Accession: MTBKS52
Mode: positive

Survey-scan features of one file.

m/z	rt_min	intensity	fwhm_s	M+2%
115.965	10.03	2.5e1	10	-
130.969	10.06	4.8e1	6	-
447.268	10.06	1.8e1	4	-
143.961	10.06	1.7e1	5	-
186.964	10.07	4.5e1	6	-
460.275	10.08	7.9e1	6	-
461.287	10.08	3.4e1	3	-
446.264	10.09	5.2e1	6	-
182.990	10.09	2.3e1	5	-
319.314	10.10	2.2e1	6	-
128.955	10.11	4.6e1	34	-
111.523	10.11	2.6e1	9	-
111.985	10.11	2.4e1	8	-
154.995	10.12	3.5e1	8	-
141.960	10.15	6.8e1	5	-
141.964	10.16	7.6e1	7	-
360.320	10.17	6.9e1	8	-
135.122	10.17	4.4e1	7	-
139.991	10.17	3.2e1	16	-
346.305	10.18	7.7e1	12	-
337.244	10.18	7.7e1	11	-
112.018	10.20	7.3e1	86	-
130.970	10.20	3.8e1	8	-
1032.547	10.22	4.6e1	9	-
1032.561	10.23	4.6e1	8	-
115.969	10.23	2.7e1	13	-
253.061	10.24	1.9e1	5	-
186.963	10.27	4.3e1	6	-
347.302	10.27	2.4e1	4	-
112.018	10.28	7.7e1	12	-
135.122	10.28	4.5e1	4	-
241.894	10.28	2.0e1	5	-
573.247	10.28	1.7e1	5	-
191.183	10.29	4.6e1	6	-
361.327	10.29	2.9e1	5	-
404.346	10.31	8.3e1	4	-
515.337	10.32	6.6e1	4	-
571.250	10.32	5.1e1	5	-
715.336	10.32	3.6e1	5	-
279.243	10.32	2.3e1	5	-
1406.705	10.32	1.9e1	2	-
515.330	10.33	7.8e1	4	-
1043.546	10.33	4.8e1	4	-
243.217	10.33	4.5e1	6	-
733.301	10.33	3.8e1	5	-
1044.029	10.33	3.5e1	4	-
309.212	10.33	1.9e1	3	-
368.153	10.33	8.5e1	7	-
571.260	10.33	4.6e1	5	-
715.351	10.33	2.9e1	5	-
366.651	10.34	3.9e1	6	-
615.315	10.34	2.5e1	6	-
730.799	10.34	2.1e1	5	-
616.322	10.34	2.0e1	3	-
285.124	10.35	2.4e1	6	-
151.101	10.36	1.9e1	7	-
405.344	10.37	3.2e1	4	-
241.890	10.37	2.0e1	6	-
376.313	10.38	3.5e1	7	-
154.997	10.38	2.2e1	3	-
474.254	10.38	2.1e1	4	-
381.276	10.40	7.7e1	6	-
1032.560	10.40	3.7e1	9	-
115.968	10.40	2.3e1	10	-
141.963	10.42	7.0e1	37	-
186.959	10.43	3.9e1	14	-
143.963	10.44	2.6e1	10	-
111.520	10.44	2.4e1	11	-
158.964	10.45	8.7e1	7	-
1032.536	10.45	2.7e1	4	-
184.989	10.46	2.4e1	11	-
617.251	10.48	3.6e1	5	-
521.286	10.49	7.7e1	5	-
181.127	10.49	3.5e1	5	-
286.624	10.49	2.2e1	5	-
186.964	10.49	4.6e1	7	-
412.219	10.49	3.4e1	6	-
522.296	10.49	1.9e1	4	-
452.249	10.50	6.2e1	6	-
500.317	10.50	1.8e1	5	-
111.524	10.55	2.6e1	12	-
115.963	10.56	1.8e1	3	-
733.302	10.59	5.2e1	7	-
569.248	10.59	3.8e1	4	-
285.125	10.59	2.4e1	7	-
722.451	10.60	5.6e1	3	-
293.222	10.60	3.2e1	4	-
1406.666	10.60	3.1e1	3	-
702.351	10.60	2.9e1	4	-
426.273	10.60	1.7e1	5	-
704.850	10.60	7.9e1	4	-
368.156	10.60	7.6e1	5	-
677.386	10.60	6.7e1	4	-
708.426	10.60	6.4e1	5	-
1044.039	10.60	4.6e1	2	-
715.348	10.60	3.8e1	6	-
779.317	10.60	2.1e1	5	-
568.240	10.60	1.7e1	4	-
243.217	10.61	5.9e1	3	-
366.152	10.61	5.6e1	4	-
706.838	10.61	5.1e1	5	-
128.953	10.61	4.4e1	6	-
571.246	10.61	3.3e1	5	-
1042.528	10.61	2.8e1	2	-
1370.787	10.61	2.2e1	6	-
309.212	10.61	2.2e1	4	-
497.317	10.62	8.9e1	6	-
336.273	10.62	4.9e1	5	-
110.022	10.63	3.5e1	11	-
269.177	10.63	2.2e1	5	-
1152.654	10.63	1.9e1	5	-
595.297	10.64	7.8e1	3	-
648.205	10.65	2.4e1	4	-
139.990	10.66	3.1e1	7	-
113.015	10.66	1.7e1	4	-
158.965	10.68	8.6e1	54	-
432.218	10.68	2.3e1	3	-
130.972	10.71	3.2e1	7	-
286.633	10.72	3.3e1	5	-
275.209	10.72	3.0e1	11	-
521.348	10.72	3.0e1	4	-
143.966	10.72	2.4e1	7	-
287.630	10.73	2.9e1	4	-
182.982	10.73	2.1e1	3	-
141.966	10.74	6.7e1	5	-
452.250	10.75	5.5e1	7	-
240.108	10.75	2.2e1	4	-
104.109	10.75	1.9e1	4	-
140.995	10.75	1.7e1	3	-
412.211	10.76	3.8e1	3	-
241.891	10.76	2.2e1	15	-
139.993	10.78	3.7e1	11	-
184.993	10.78	2.8e1	5	-
113.967	10.79	6.3e1	48	-
186.964	10.80	4.0e1	12	-
182.985	10.83	1.9e1	7	-
112.018	10.85	9.1e1	48	-
141.965	10.86	7.8e1	10	-
100.511	10.86	3.5e1	25	-
186.959	10.88	3.7e1	4	-
139.987	10.88	3.3e1	3	-
112.962	10.89	2.2e1	7	-
128.955	10.90	4.6e1	26	-
143.967	10.93	2.6e1	8	-
140.998	10.93	1.7e1	9	-
139.992	10.94	3.8e1	11	-
111.520	10.95	2.8e1	7	-
112.520	10.96	1.7e1	16	-
331.141	10.98	4.3e1	5	-
184.987	10.98	2.7e1	7	-
351.157	10.98	5.3e1	5	-
348.147	10.98	3.9e1	5	-
1016.554	10.98	2.8e1	7	-
553.432	10.98	2.3e1	4	-
233.154	10.98	2.2e1	3	-
141.961	10.99	8.3e1	4	-
577.294	10.99	8.2e1	5	-
333.145	10.99	4.3e1	6	-
111.523	10.99	2.6e1	22	-
335.259	11.00	1.9e1	7	-
595.306	11.01	4.2e1	5	-
186.964	11.03	3.9e1	8	-
115.968	11.03	3.3e1	24	-
432.897	11.04	2.7e1	4	-
430.904	11.05	2.8e1	4	-
701.381	11.09	2.4e1	6	-
141.959	11.09	5.5e1	5	-
182.984	11.09	2.7e1	12	-
499.337	11.11	2.4e1	3	-
661.393	11.11	1.7e1	4	-
775.453	11.12	2.8e1	5	-
559.184	11.15	7.3e1	4	-
1063.441	11.15	4.1e1	6	76
470.248	11.15	3.6e1	3	-
259.210	11.15	3.3e1	5	-
563.191	11.15	2.8e1	4	-
467.131	11.16	4.9e1	4	-
560.181	11.16	3.2e1	5	-
469.135	11.16	2.8e1	8	-
1062.452	11.16	2.3e1	3	-
421.166	11.16	2.1e1	5	-
561.183	11.17	7.3e1	6	-
229.051	11.17	2.4e1	4	-
302.985	11.17	2.2e1	7	-
982.565	11.18	6.8e1	4	-
241.891	11.20	1.9e1	8	-
291.206	11.20	4.4e1	4	-
392.189	11.22	2.4e1	5	-
955.594	11.23	4.8e1	4	-
471.161	11.23	2.7e1	5	-
1353.091	11.23	2.2e1	6	-
370.177	11.23	2.1e1	4	-
1014.811	11.24	3.0e1	4	-
1014.550	11.24	2.4e1	5	-
500.288	11.24	2.4e1	5	-
410.200	11.24	2.4e1	5	-
532.223	11.24	2.4e1	8	-
998.640	11.25	2.4e1	3	-
1352.771	11.26	3.0e1	5	-
1014.580	11.26	2.5e1	6	-
622.282	11.26	1.7e1	4	-
542.333	11.27	6.1e1	6	-
278.630	11.27	3.4e1	5	-
289.637	11.27	2.5e1	6	-
412.221	11.28	8.3e1	3	-
548.307	11.28	6.2e1	3	-
619.265	11.28	5.7e1	5	-
184.079	11.28	4.3e1	4	-
453.255	11.28	4.2e1	3	-
502.340	11.28	2.7e1	3	-
523.072	11.28	1.8e1	4	-
547.309	11.29	6.7e1	3	-
240.103	11.29	6.1e1	6	-
288.637	11.30	4.9e1	6	-
141.960	11.31	4.2e1	4	-
139.988	11.31	3.3e1	11	-
637.217	11.32	7.6e1	5	-
186.966	11.32	3.7e1	9	-
596.320	11.33	8.8e1	3	-
637.206	11.33	7.1e1	5	-
535.230	11.33	2.4e1	4	-
601.272	11.34	5.6e1	6	-
602.267	11.34	2.4e1	8	-
1151.521	11.34	1.9e1	4	-
1147.535	11.35	2.7e1	4	-
1051.636	11.36	4.1e1	3	-
406.194	11.36	2.4e1	3	-
511.266	11.36	2.2e1	5	-
542.789	11.36	2.1e1	4	-
568.245	11.37	6.9e1	5	-
569.250	11.37	4.8e1	3	-
543.787	11.37	3.3e1	3	-
279.240	11.37	3.3e1	4	-
610.247	11.37	2.2e1	5	-
544.290	11.37	3.9e1	5	-
1036.612	11.38	4.1e1	4	-
128.957	11.38	2.9e1	3	-
732.311	11.38	2.1e1	4	-
696.430	11.39	2.8e1	5	-
275.212	11.39	2.1e1	4	-
130.973	11.41	2.7e1	5	-
482.331	11.42	8.0e1	5	-
115.967	11.42	2.4e1	11	-
110.020	11.44	4.1e1	113	-
186.969	11.44	3.0e1	3	-
534.221	11.46	2.3e1	3	-
443.193	11.47	1.8e1	5	-
577.224	11.48	3.0e1	3	-
530.246	11.48	1.9e1	4	-
293.214	11.48	1.9e1	5	-
955.591	11.48	8.3e1	3	-
1063.443	11.48	3.7e1	3	-
561.192	11.49	8.2e1	4	48
392.186	11.49	4.5e1	5	-
534.225	11.49	3.4e1	3	-
241.201	11.49	3.3e1	6	-
1062.457	11.49	2.7e1	5	-
300.985	11.49	2.3e1	4	-
1035.480	11.49	2.3e1	5	-
480.925	11.49	1.9e1	4	-
1031.508	11.49	1.8e1	3	-
527.253	11.50	8.6e1	6	-
471.153	11.50	6.3e1	5	-
559.182	11.50	5.6e1	8	-
560.192	11.50	4.1e1	7	-
302.982	11.50	2.3e1	5	-
211.040	11.50	2.3e1	5	-
260.209	11.50	1.9e1	6	-
558.180	11.51	7.5e1	5	-
229.051	11.51	5.3e1	6	-
528.263	11.51	3.7e1	4	-
1064.418	11.51	2.3e1	4	-
997.635	11.52	7.1e1	3	-
1067.457	11.52	2.9e1	5	-
1066.482	11.52	2.4e1	5	-
533.216	11.52	2.4e1	5	-
288.635	11.53	5.1e1	6	-
540.760	11.53	4.6e1	4	-
529.257	11.53	4.5e1	5	-
1077.530	11.53	2.4e1	6	-
539.766	11.53	2.3e1	4	-
112.519	11.53	2.1e1	21	-
775.432	11.53	1.7e1	4	-
412.215	11.53	8.3e1	5	-
542.326	11.53	7.8e1	3	-
548.303	11.53	5.7e1	3	-
561.200	11.53	5.6e1	3	-
1080.518	11.53	3.2e1	5	-
540.266	11.53	3.2e1	4	-
278.627	11.53	2.4e1	4	-
1014.561	11.53	2.0e1	4	-
502.333	11.53	1.9e1	6	-
567.220	11.53	1.8e1	7	-
287.632	11.54	5.6e1	6	-
1027.610	11.54	3.4e1	5	-
1056.668	11.54	3.3e1	4	-
278.632	11.54	2.6e1	6	-
619.264	11.55	4.3e1	6	-
1079.524	11.55	2.4e1	3	-
574.254	11.55	2.1e1	5	-
471.248	11.58	3.7e1	3	-
477.166	11.58	1.7e1	5	-
545.273	11.59	3.2e1	3	-
545.782	11.59	3.7e1	3	-
269.183	11.59	2.5e1	4	-
569.248	11.60	9.1e1	6	63
632.208	11.60	4.3e1	5	-
1147.524	11.60	3.2e1	3	-
515.330	11.61	8.5e1	4	-
561.282	11.61	5.1e1	2	-
553.285	11.61	5.1e1	3	-
311.033	11.61	3.3e1	5	-
610.245	11.61	3.1e1	4	-
511.262	11.61	3.1e1	3	-
1084.565	11.61	2.6e1	2	-
572.257	11.61	2.5e1	6	-
309.034	11.61	2.2e1	4	-
229.142	11.61	1.9e1	4	-
800.442	11.62	7.4e1	3	-
539.291	11.62	4.9e1	4	-
1149.532	11.62	4.7e1	5	-
286.122	11.62	4.4e1	6	-
309.219	11.62	3.3e1	7	-
596.318	11.62	2.6e1	5	-
1047.674	11.62	1.8e1	4	-
635.208	11.63	7.1e1	5	-
633.210	11.63	6.4e1	4	-
492.319	11.63	2.4e1	5	-
140.993	11.63	2.1e1	4	-
637.213	11.64	3.1e1	3	-
184.983	11.64	3.1e1	4	-
112.521	11.66	1.9e1	7	-
115.967	11.67	2.9e1	10	-
113.965	11.68	5.7e1	3	-
128.957	11.68	2.8e1	6	-
143.961	11.69	2.9e1	4	-
158.962	11.70	6.2e1	8	-
653.218	11.70	2.3e1	3	-
335.270	11.72	2.2e1	3	-
651.226	11.73	3.8e1	3	-
158.964	11.74	6.8e1	12	-
1103.828	11.74	2.2e1	10	-
653.228	11.74	2.0e1	3	-
139.991	11.75	4.4e1	33	-
141.964	11.78	8.8e1	13	-
520.358	11.78	3.4e1	5	-
111.521	11.78	2.8e1	12	-
1104.335	11.79	1.8e1	7	-
306.283	11.80	2.1e1	3	-
494.335	11.81	2.3e1	5	-
478.302	11.81	3.6e1	6	-
115.967	11.82	3.3e1	7	-
140.996	11.82	2.1e1	16	-
184.987	11.83	2.8e1	10	-
139.990	11.84	5.4e1	11	-
143.960	11.85	2.9e1	9	-
113.967	11.89	5.0e1	28	-
469.133	11.91	1.9e1	4	-
660.508	11.92	3.2e1	5	-
508.289	11.92	2.6e1	6	-
415.235	11.93	5.4e1	5	-
560.192	11.93	2.1e1	6	-
865.484	11.93	2.1e1	3	-
261.225	11.95	6.0e1	7	-
115.964	11.95	2.6e1	3	-
243.216	11.95	2.1e1	6	-
616.472	11.97	4.7e1	6	17
600.465	11.97	2.1e1	5	-
572.446	11.98	8.1e1	4	-
113.966	12.00	5.2e1	22	-
498.400	12.01	6.1e1	7	-
511.391	12.01	4.1e1	6	-
533.381	12.01	4.1e1	5	-
542.441	12.01	3.3e1	6	-
128.952	12.01	2.9e1	9	-
141.965	12.02	6.7e1	3	-
467.363	12.02	6.4e1	6	-
143.964	12.02	3.8e1	21	-
498.408	12.02	6.7e1	7	-
512.418	12.02	4.9e1	5	-
113.017	12.02	2.8e1	60	-
130.969	12.02	2.3e1	10	-
184.988	12.03	3.5e1	10	-
529.417	12.03	2.9e1	3	-
140.994	12.03	2.5e1	8	-
489.345	12.04	8.0e1	6	-
446.317	12.04	3.6e1	4	-
402.303	12.06	6.0e1	5	-
141.962	12.07	5.6e1	10	-
352.315	12.07	5.2e1	4	-
459.344	12.08	2.9e1	3	-
241.894	12.08	2.1e1	6	-
142.991	12.08	1.8e1	8	-
415.307	12.08	6.2e1	15	-
158.965	12.09	5.3e1	16	-
381.343	12.09	4.5e1	7	-
128.949	12.10	2.2e1	3	-
112.522	12.10	2.1e1	9	-
436.289	12.13	6.3e1	4	-
115.967	12.13	3.3e1	12	-
